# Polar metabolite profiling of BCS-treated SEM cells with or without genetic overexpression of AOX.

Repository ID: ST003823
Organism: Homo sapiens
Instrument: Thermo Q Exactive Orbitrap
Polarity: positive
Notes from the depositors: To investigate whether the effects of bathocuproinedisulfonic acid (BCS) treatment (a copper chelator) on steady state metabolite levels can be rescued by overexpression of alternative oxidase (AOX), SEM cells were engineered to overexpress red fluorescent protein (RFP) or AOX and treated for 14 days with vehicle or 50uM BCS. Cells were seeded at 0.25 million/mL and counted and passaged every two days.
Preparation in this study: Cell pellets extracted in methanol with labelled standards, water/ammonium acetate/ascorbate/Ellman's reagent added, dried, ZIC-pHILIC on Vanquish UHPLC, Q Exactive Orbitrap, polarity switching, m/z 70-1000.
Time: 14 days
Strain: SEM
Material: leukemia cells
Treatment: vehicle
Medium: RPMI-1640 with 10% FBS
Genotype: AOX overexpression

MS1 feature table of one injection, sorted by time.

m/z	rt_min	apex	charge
291.252	1.93	3.5e5	-
221.116	1.93	3.2e5	-
721.550	1.93	2.7e5	-
78.779	1.93	2.2e5	-
106.013	1.95	5.9e5	-
265.179	1.95	5.7e5	-
749.611	1.95	5.6e5	-
319.225	1.95	5.0e5	-
359.147	1.95	4.1e5	-
530.286	1.95	3.8e5	-
249.184	1.95	3.6e5	-
402.188	1.95	3.3e5	-
207.174	1.95	2.9e5	-
310.221	1.95	2.8e5	-
237.184	1.95	2.6e5	-
729.585	1.95	2.5e5	-
293.174	1.95	2.3e5	-
267.194	1.95	2.3e5	-
277.236	1.95	2.2e5	-
260.164	1.98	6.0e5	-
162.076	1.98	5.4e5	-
384.293	1.98	5.4e5	-
279.179	1.98	4.5e5	-
195.137	1.98	3.7e5	-
717.583	1.98	3.4e5	-
269.210	1.98	3.1e5	-
292.109	1.98	2.5e5	-
340.231	1.98	2.4e5	-
367.266	1.98	2.3e5	-
253.179	1.98	2.2e5	-
256.226	1.98	2.1e5	-
191.164	2.00	6.0e5	-
209.153	2.00	5.7e5	-
211.169	2.00	5.4e5	-
235.153	2.00	5.2e5	-
117.091	2.00	4.9e5	-
278.093	2.00	4.6e5	-
290.170	2.00	4.5e5	-
326.252	2.00	4.4e5	-
689.550	2.00	4.4e5	-
